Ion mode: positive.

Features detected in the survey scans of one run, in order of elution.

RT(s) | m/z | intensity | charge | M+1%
910 | 492.452 | 1.7e1 | - | -
910 | 608.603 | 3.6e1 | - | -
910 | 510.507 | 3.6e1 | - | -
910 | 494.461 | 3.3e1 | - | -
910 | 616.569 | 2.5e1 | - | -
910 | 530.262 | 2.5e1 | - | -
910 | 686.655 | 2.1e1 | - | -
910 | 563.525 | 1.9e1 | - | -
910 | 338.336 | 1.6e1 | - | -
911 | 182.962 | 5.6e1 | - | -
911 | 588.551 | 3.1e1 | - | -
911 | 614.572 | 2.6e1 | - | -
911 | 532.479 | 2.5e1 | - | -
911 | 537.513 | 2.0e1 | - | -
911 | 239.239 | 2.0e1 | - | -
911 | 313.906 | 2.0e1 | - | -
911 | 165.992 | 5.4e1 | - | -
911 | 515.352 | 4.6e1 | - | -
911 | 548.513 | 4.0e1 | - | -
911 | 660.631 | 2.6e1 | - | -
911 | 512.522 | 2.5e1 | - | -
911 | 644.596 | 2.4e1 | - | -
911 | 523.505 | 2.4e1 | - | -
911 | 447.258 | 2.3e1 | - | -
911 | 538.196 | 2.1e1 | - | -
911 | 674.650 | 2.0e1 | - | -
912 | 524.512 | 4.3e1 | - | -
912 | 510.397 | 3.2e1 | - | -
912 | 453.785 | 3.0e1 | - | -
912 | 609.609 | 2.5e1 | - | -
912 | 167.987 | 2.1e1 | - | -
912 | 521.490 | 1.7e1 | - | -
912 | 101.507 | 4.8e1 | - | -
912 | 539.544 | 2.8e1 | - | -
912 | 593.575 | 2.4e1 | - | -
912 | 156.990 | 2.1e1 | - | -
913 | 186.981 | 7.1e1 | - | -
913 | 314.275 | 4.7e1 | - | -
913 | 591.260 | 4.1e1 | - | -
913 | 223.990 | 3.9e1 | - | -
913 | 146.983 | 2.5e1 | - | -
913 | 800.543 | 2.3e1 | - | -
913 | 767.466 | 2.0e1 | - | -
913 | 594.596 | 4.2e1 | - | -
913 | 522.506 | 4.2e1 | - | -
913 | 650.638 | 3.1e1 | - | -
913 | 546.498 | 3.1e1 | - | -
913 | 114.015 | 3.0e1 | - | -
913 | 602.564 | 3.0e1 | - | -
913 | 553.553 | 2.7e1 | - | -
913 | 484.478 | 2.4e1 | - | -
913 | 765.479 | 2.3e1 | - | -
913 | 580.219 | 2.2e1 | - | -
913 | 637.650 | 2.0e1 | - | -
913 | 577.556 | 2.0e1 | - | -
913 | 651.668 | 1.9e1 | - | -
913 | 535.503 | 1.7e1 | - | -
914 | 632.609 | 3.4e1 | - | -
914 | 662.651 | 3.0e1 | - | -
914 | 678.690 | 2.6e1 | - | -
914 | 658.625 | 2.5e1 | - | -
914 | 539.529 | 2.2e1 | - | -
914 | 530.264 | 2.0e1 | - | -
914 | 582.239 | 1.6e1 | - | -
914 | 529.249 | 6.3e1 | - | -
914 | 101.009 | 3.4e1 | - | -
914 | 167.989 | 1.9e1 | - | -
914 | 113.517 | 1.8e1 | - | -
915 | 829.497 | 3.7e1 | 1 | 49
915 | 610.616 | 3.4e1 | - | -
915 | 589.239 | 2.6e1 | - | -
915 | 571.485 | 2.2e1 | - | -
915 | 480.452 | 2.0e1 | - | -
915 | 700.676 | 1.9e1 | - | -
915 | 113.514 | 1.9e1 | - | -
915 | 244.889 | 1.8e1 | - | -
915 | 606.598 | 4.8e1 | - | -
915 | 511.516 | 2.2e1 | - | -
915 | 304.978 | 1.9e1 | - | -
915 | 541.544 | 1.8e1 | - | -
915 | 113.965 | 1.7e1 | - | -
916 | 510.497 | 5.3e1 | - | -
916 | 566.570 | 5.0e1 | - | -
916 | 799.532 | 4.9e1 | - | -
916 | 482.465 | 2.8e1 | - | -
916 | 544.505 | 2.0e1 | - | -
916 | 549.524 | 1.9e1 | - | -
916 | 647.627 | 1.8e1 | - | -
916 | 516.358 | 1.8e1 | - | -
916 | 471.325 | 6.5e1 | - | -
916 | 550.537 | 4.8e1 | 1 | 47
916 | 622.621 | 3.9e1 | - | -
916 | 572.511 | 2.7e1 | 1 | 57
916 | 658.639 | 2.6e1 | - | -
916 | 633.616 | 1.9e1 | - | -
916 | 625.640 | 1.7e1 | - | -
917 | 100.011 | 6.5e1 | - | -
917 | 524.516 | 5.4e1 | - | -
917 | 634.626 | 4.5e1 | - | -
917 | 142.990 | 4.1e1 | - | -
917 | 256.909 | 2.9e1 | - | -
917 | 616.582 | 2.9e1 | - | -
917 | 700.660 | 2.0e1 | - | -
917 | 145.956 | 4.7e1 | - | -
917 | 526.532 | 3.9e1 | - | -
917 | 284.913 | 3.1e1 | - | -
917 | 575.542 | 2.5e1 | - | -
917 | 619.605 | 2.4e1 | - | -
917 | 100.958 | 2.4e1 | - | -
917 | 593.073 | 2.3e1 | - | -
918 | 575.102 | 6.6e1 | - | -
918 | 576.108 | 5.1e1 | - | -
918 | 186.978 | 5.0e1 | - | -
918 | 554.561 | 4.2e1 | - | -
918 | 560.521 | 3.9e1 | - | -
918 | 561.526 | 2.7e1 | - | -
918 | 598.630 | 2.1e1 | - | -
918 | 110.018 | 2.0e1 | - | -
918 | 631.601 | 1.9e1 | - | -
918 | 556.180 | 6.9e1 | - | -
918 | 503.113 | 3.6e1 | - | -
918 | 650.649 | 3.6e1 | - | -
918 | 564.129 | 3.3e1 | - | -
918 | 642.584 | 2.2e1 | - | -
918 | 597.615 | 1.9e1 | - | -
919 | 537.145 | 5.1e1 | - | -
919 | 521.131 | 5.0e1 | 1 | 54
919 | 546.506 | 3.6e1 | - | -
919 | 138.978 | 2.4e1 | - | -
919 | 674.658 | 2.4e1 | - | -
919 | 633.619 | 1.9e1 | - | -
919 | 927.230 | 1.7e1 | - | -
919 | 536.518 | 5.8e1 | - | -
919 | 610.628 | 3.3e1 | - | -
919 | 563.542 | 3.3e1 | - | -
919 | 672.649 | 2.6e1 | - | -
919 | 575.533 | 1.9e1 | - | -
920 | 588.543 | 5.5e1 | - | -
920 | 596.611 | 4.4e1 | - | -
920 | 676.667 | 3.0e1 | - | -
920 | 678.695 | 2.6e1 | - | -
920 | 480.451 | 2.0e1 | - | -
920 | 569.580 | 1.9e1 | - | -
920 | 113.519 | 1.7e1 | - | -
920 | 270.277 | 1.7e1 | - | -
921 | 566.561 | 5.4e1 | - | -
921 | 568.569 | 4.2e1 | - | -
921 | 595.602 | 2.7e1 | - | -
921 | 617.583 | 2.5e1 | - | -
921 | 551.542 | 2.3e1 | - | -
921 | 675.642 | 2.3e1 | - | -
921 | 927.245 | 2.2e1 | - | -
921 | 518.472 | 1.8e1 | - | -
921 | 507.481 | 1.7e1 | - | -
921 | 427.305 | 6.3e1 | 1 | 27
921 | 538.528 | 6.1e1 | - | -
921 | 532.490 | 2.5e1 | - | -
921 | 539.548 | 2.3e1 | - | -
922 | 284.908 | 2.9e1 | - | -
922 | 611.629 | 2.7e1 | - | -
922 | 558.507 | 2.6e1 | - | -
922 | 635.625 | 2.4e1 | - | -
922 | 584.610 | 2.0e1 | - | -
922 | 500.515 | 1.8e1 | - | -
922 | 594.597 | 4.8e1 | - | -
922 | 591.569 | 3.4e1 | - | -
922 | 664.688 | 2.7e1 | - | -
922 | 614.566 | 2.4e1 | - | -
922 | 626.568 | 1.7e1 | - | -
923 | 576.542 | 5.0e1 | - | -
923 | 515.360 | 2.6e1 | - | -
923 | 572.521 | 2.5e1 | - | -
923 | 549.524 | 1.9e1 | - | -
923 | 629.583 | 1.9e1 | - | -
923 | 603.415 | 1.8e1 | - | -
923 | 186.982 | 5.6e1 | - | -
923 | 676.673 | 3.6e1 | 1 | 58
923 | 765.484 | 1.8e1 | - | -
924 | 524.524 | 4.8e1 | - | -
924 | 554.570 | 4.4e1 | - | -
924 | 610.621 | 3.4e1 | - | -
924 | 508.482 | 3.4e1 | - | -
924 | 597.628 | 2.6e1 | - | -
924 | 672.636 | 2.5e1 | - | -
924 | 589.547 | 2.3e1 | - | -
924 | 649.650 | 2.3e1 | - | -
924 | 273.168 | 1.7e1 | - | -
924 | 568.581 | 3.9e1 | - | -
924 | 662.658 | 3.5e1 | 1 | 64
924 | 504.454 | 2.3e1 | - | -
925 | 562.537 | 5.6e1 | - | -
925 | 550.535 | 5.4e1 | - | -
925 | 624.637 | 3.6e1 | - | -
925 | 621.610 | 2.4e1 | - | -
925 | 223.989 | 3.5e1 | - | -
925 | 656.598 | 2.3e1 | - | -
925 | 553.543 | 2.2e1 | - | -
926 | 383.274 | 6.0e1 | 1 | 27
926 | 182.964 | 5.0e1 | - | -
926 | 574.533 | 4.8e1 | - | -
926 | 733.448 | 3.2e1 | - | -
926 | 480.444 | 2.8e1 | - | -
926 | 678.682 | 2.6e1 | - | -
926 | 715.197 | 2.1e1 | - | -
926 | 587.529 | 1.9e1 | - | -
926 | 546.505 | 3.5e1 | - | -
926 | 658.620 | 3.2e1 | - | -
926 | 595.595 | 3.0e1 | - | -
926 | 661.654 | 2.2e1 | - | -
926 | 509.483 | 1.7e1 | - | -
927 | 604.583 | 5.3e1 | - | -
927 | 494.464 | 3.5e1 | - | -
927 | 531.269 | 3.4e1 | - | -
927 | 565.555 | 3.3e1 | - | -
927 | 672.651 | 2.6e1 | - | -
927 | 498.504 | 2.5e1 | 1 | 52
927 | 649.637 | 2.2e1 | - | -
927 | 514.525 | 2.1e1 | - | -
927 | 521.486 | 2.0e1 | - | -
927 | 530.468 | 1.9e1 | - | -
927 | 687.667 | 1.8e1 | - | -
927 | 550.528 | 6.4e1 | - | -
927 | 548.525 | 5.0e1 | 1 | 47
927 | 540.542 | 4.4e1 | - | -
927 | 602.565 | 4.2e1 | 1 | 54
927 | 632.610 | 4.1e1 | - | -
927 | 496.486 | 3.2e1 | - | -
927 | 561.511 | 1.8e1 | - | -
928 | 522.501 | 6.0e1 | - | -
928 | 636.643 | 4.8e1 | - | -
928 | 577.553 | 3.6e1 | - | -
928 | 676.666 | 3.2e1 | - | -
928 | 520.494 | 3.2e1 | - | -
928 | 586.534 | 2.8e1 | - | -
928 | 579.575 | 2.5e1 | - | -
928 | 286.906 | 2.2e1 | - | -
928 | 542.551 | 2.1e1 | - | -
929 | 582.589 | 4.0e1 | - | -
929 | 607.603 | 3.0e1 | - | -
929 | 535.505 | 2.9e1 | - | -
929 | 558.497 | 2.9e1 | 1 | 47
929 | 581.582 | 2.7e1 | - | -
929 | 555.570 | 2.6e1 | - | -
929 | 726.699 | 1.8e1 | - | -
929 | 660.643 | 4.2e1 | - | -
929 | 621.612 | 3.3e1 | - | -
929 | 551.539 | 3.0e1 | - | -
929 | 484.488 | 2.4e1 | - | -
929 | 570.586 | 2.3e1 | - | -
929 | 765.452 | 2.1e1 | - | -
929 | 605.585 | 2.0e1 | - | -
930 | 510.504 | 4.5e1 | - | -
930 | 659.630 | 2.2e1 | - | -
930 | 103.958 | 2.0e1 | - | -
930 | 547.497 | 2.0e1 | - | -
930 | 650.657 | 5.2e1 | - | -
930 | 630.603 | 3.7e1 | - | -
930 | 532.483 | 2.7e1 | - | -
930 | 693.700 | 2.1e1 | - | -
931 | 540.553 | 4.8e1 | - | -
931 | 596.618 | 4.6e1 | - | -
931 | 680.702 | 2.5e1 | - | -
931 | 661.453 | 1.7e1 | - | -
931 | 223.993 | 3.0e1 | - | -
931 | 600.557 | 2.9e1 | - | -
931 | 114.017 | 1.9e1 | - | -
932 | 508.487 | 4.4e1 | 1 | 53
932 | 619.602 | 3.3e1 | - | -
932 | 457.312 | 2.2e1 | - | -
932 | 334.305 | 1.8e1 | - | -
932 | 614.553 | 4.1e1 | - | -
932 | 652.664 | 3.9e1 | - | -
932 | 512.518 | 3.7e1 | - | -
932 | 551.544 | 2.9e1 | - | -
932 | 649.648 | 2.8e1 | - | -
932 | 617.590 | 2.4e1 | - | -
932 | 541.550 | 2.3e1 | - | -
932 | 273.169 | 2.0e1 | - | -
932 | 573.514 | 1.8e1 | - | -
933 | 576.549 | 5.9e1 | - | -
933 | 676.678 | 3.5e1 | 1 | 58
933 | 539.531 | 3.2e1 | - | -
933 | 529.243 | 2.5e1 | - | -
933 | 629.573 | 2.0e1 | - | -
933 | 536.524 | 6.0e1 | - | -
933 | 165.994 | 3.5e1 | - | -
933 | 525.521 | 2.9e1 | - | -
933 | 598.643 | 2.5e1 | - | -
933 | 675.654 | 2.4e1 | - | -
933 | 138.982 | 2.1e1 | - | -
933 | 643.596 | 1.9e1 | - | -
934 | 638.658 | 4.3e1 | - | -
934 | 637.643 | 3.2e1 | - | -
934 | 546.498 | 2.9e1 | - | -
934 | 514.534 | 2.7e1 | - | -
934 | 716.701 | 2.4e1 | - | -
934 | 138.979 | 2.3e1 | - | -
934 | 453.784 | 2.1e1 | - | -
934 | 589.545 | 2.7e1 | - | -
934 | 100.957 | 2.5e1 | - | -
934 | 544.489 | 1.7e1 | - | -
934 | 518.480 | 1.7e1 | - | -
935 | 524.514 | 5.3e1 | - | -
935 | 313.270 | 4.5e1 | - | -
935 | 186.983 | 3.9e1 | - | -
935 | 520.484 | 3.3e1 | - | -
935 | 523.502 | 3.0e1 | - | -
935 | 587.541 | 2.2e1 | - | -
935 | 714.685 | 1.8e1 | - | -
935 | 215.127 | 1.7e1 | - | -
935 | 632.617 | 5.0e1 | - | -
935 | 562.535 | 4.6e1 | - | -
935 | 406.336 | 4.5e1 | - | -
935 | 674.662 | 3.9e1 | - | -
935 | 521.489 | 1.9e1 | - | -
936 | 634.629 | 6.5e1 | - | -
936 | 548.517 | 5.6e1 | - | -
936 | 338.340 | 5.3e1 | - | -
936 | 551.534 | 4.0e1 | - | -
936 | 617.431 | 3.1e1 | - | -
936 | 625.649 | 2.4e1 | - | -
936 | 720.728 | 2.3e1 | - | -
936 | 602.575 | 4.5e1 | - | -
936 | 676.682 | 4.4e1 | - | -
936 | 560.518 | 4.3e1 | - | -
936 | 700.672 | 3.2e1 | - | -
936 | 482.471 | 3.1e1 | - | -
936 | 142.990 | 3.1e1 | - | -
936 | 600.535 | 2.5e1 | - | -
936 | 583.611 | 1.9e1 | - | -
936 | 712.661 | 1.9e1 | - | -
937 | 646.629 | 5.4e1 | - | -
937 | 662.651 | 4.8e1 | - | -
937 | 565.552 | 4.5e1 | - | -
937 | 494.467 | 3.4e1 | - | -
937 | 611.636 | 2.2e1 | - | -
937 | 715.186 | 1.9e1 | - | -
937 | 114.014 | 1.8e1 | - | -
937 | 534.501 | 5.1e1 | - | -
937 | 678.684 | 3.7e1 | - | -
937 | 704.700 | 3.4e1 | - | -
937 | 666.694 | 3.1e1 | - | -
937 | 623.633 | 2.9e1 | - | -
937 | 649.642 | 2.3e1 | - | -
938 | 576.546 | 6.0e1 | - | -
938 | 526.540 | 4.5e1 | 1 | 47
938 | 609.612 | 3.5e1 | - | -
938 | 383.275 | 3.3e1 | - | -
938 | 718.704 | 2.8e1 | - | -
938 | 542.558 | 2.5e1 | - | -
938 | 146.984 | 2.5e1 | - | -
938 | 480.448 | 2.4e1 | - | -
938 | 538.534 | 7.0e1 | 1 | 52
938 | 608.617 | 6.7e1 | - | -
938 | 658.631 | 3.6e1 | - | -
938 | 337.276 | 2.2e1 | - | -
938 | 691.688 | 2.1e1 | - | -
938 | 689.685 | 2.1e1 | - | -
938 | 765.461 | 1.9e1 | - | -
938 | 570.486 | 1.6e1 | - | -
939 | 604.574 | 7.2e1 | - | -
939 | 591.553 | 4.5e1 | - | -
939 | 574.534 | 4.2e1 | - | -
939 | 579.566 | 4.1e1 | - | -
939 | 614.571 | 3.9e1 | - | -
939 | 645.610 | 2.7e1 | - | -
939 | 631.608 | 2.0e1 | - | -
939 | 518.465 | 1.9e1 | - | -
939 | 673.635 | 1.8e1 | - | -
939 | 667.688 | 1.7e1 | - | -
939 | 627.562 | 1.6e1 | - | -
939 | 550.533 | 7.1e1 | - | -
939 | 564.555 | 6.6e1 | - | -
939 | 506.476 | 3.0e1 | - | -
939 | 145.954 | 3.0e1 | - | -
939 | 555.563 | 2.6e1 | - | -
939 | 569.584 | 2.6e1 | - | -
939 | 561.528 | 2.2e1 | - | -
939 | 471.336 | 2.2e1 | - | -
939 | 695.670 | 1.7e1 | - | -
940 | 622.617 | 6.4e1 | - | -
940 | 663.653 | 2.9e1 | - | -
940 | 673.647 | 2.7e1 | - | -
940 | 524.520 | 5.8e1 | - | -
940 | 618.595 | 5.8e1 | - | -
940 | 932.638 | 3.3e1 | - | -
940 | 661.644 | 3.2e1 | - | -
940 | 703.685 | 1.9e1 | - | -
940 | 499.515 | 1.8e1 | - | -
941 | 553.554 | 4.6e1 | - | -
941 | 593.577 | 4.5e1 | - | -
941 | 512.528 | 4.0e1 | - | -
941 | 508.479 | 4.0e1 | - | -
941 | 413.267 | 3.2e1 | - | -
941 | 642.601 | 2.9e1 | - | -
941 | 146.980 | 2.8e1 | - | -
941 | 482.474 | 2.5e1 | - | -
941 | 613.518 | 1.7e1 | - | -
941 | 111.519 | 8.0e1 | - | -
941 | 571.402 | 4.6e1 | - | -
